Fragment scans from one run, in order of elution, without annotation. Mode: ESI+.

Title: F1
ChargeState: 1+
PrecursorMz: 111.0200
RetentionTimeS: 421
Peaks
98.007|0.040
97.010|0.130
96.009|0.086
89.003|0.044
88.004|0.224
87.004|1.000
77.999|0.129
70.942|0.024
69.070|0.025
69.045|0.041

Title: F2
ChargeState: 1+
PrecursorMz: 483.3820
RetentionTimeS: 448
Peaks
483.387|1.000
245.085|0.080
191.104|0.089
106.045|0.071
90.977|0.071
83.074|0.074
67.926|0.055
64.978|0.112
52.054|0.055

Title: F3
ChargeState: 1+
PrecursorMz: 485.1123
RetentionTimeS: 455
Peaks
485.113|1.000
421.022|0.025
420.318|0.023
77.004|0.021
64.978|0.026

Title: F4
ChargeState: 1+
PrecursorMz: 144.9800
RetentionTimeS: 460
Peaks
144.982|0.055
121.966|1.000
103.956|0.119
62.930|0.186

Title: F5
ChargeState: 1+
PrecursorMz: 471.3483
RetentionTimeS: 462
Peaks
471.345|1.000
453.336|0.338
399.289|0.040
397.308|0.048
383.294|0.112
355.294|0.041
354.290|0.129
353.282|0.040
179.104|0.781
123.042|0.107

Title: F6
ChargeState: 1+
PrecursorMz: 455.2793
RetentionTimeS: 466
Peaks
298.201|0.060
197.081|1.000
141.074|0.386
99.027|0.079
93.070|0.055

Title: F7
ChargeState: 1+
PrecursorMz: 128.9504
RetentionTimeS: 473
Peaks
128.953|0.083
111.969|0.239
88.076|0.373
87.019|0.049
86.007|1.000
85.007|0.376
77.001|0.064
60.946|0.045

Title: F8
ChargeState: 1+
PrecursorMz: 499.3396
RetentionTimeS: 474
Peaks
499.339|1.000
352.804|0.022
226.951|0.082
158.965|0.146
126.104|0.018
90.977|0.137
53.082|0.013

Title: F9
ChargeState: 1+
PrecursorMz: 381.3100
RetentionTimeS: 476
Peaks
363.306|0.786
145.044|0.994
133.101|0.885
129.048|0.612
124.876|0.454
109.102|1.000
95.086|0.805
69.070|0.855

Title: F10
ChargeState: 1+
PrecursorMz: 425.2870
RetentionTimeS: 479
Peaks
425.287|1.000
276.026|0.066
181.896|0.065
90.977|0.080

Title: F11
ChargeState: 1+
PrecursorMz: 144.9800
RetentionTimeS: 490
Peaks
144.982|0.057
121.966|1.000
103.956|0.128
62.929|0.213

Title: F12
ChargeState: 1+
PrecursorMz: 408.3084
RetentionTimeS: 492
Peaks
266.173|0.195
250.178|0.661
236.163|0.173
206.151|0.172
178.121|0.079
164.105|0.096
150.089|0.083
108.042|0.077
94.026|0.292
81.019|1.000

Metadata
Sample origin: Rattus norvegicus
Instrument: Q Exactive
Preparation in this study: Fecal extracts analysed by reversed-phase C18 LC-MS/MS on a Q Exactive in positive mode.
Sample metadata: treatment: control diet; material: feces; setting: normal light-dark cycle
Project: ONR Primary - Rat - fecal
Keywords: ONR, Stool, metabolomics, sleep, GNPS
Accession: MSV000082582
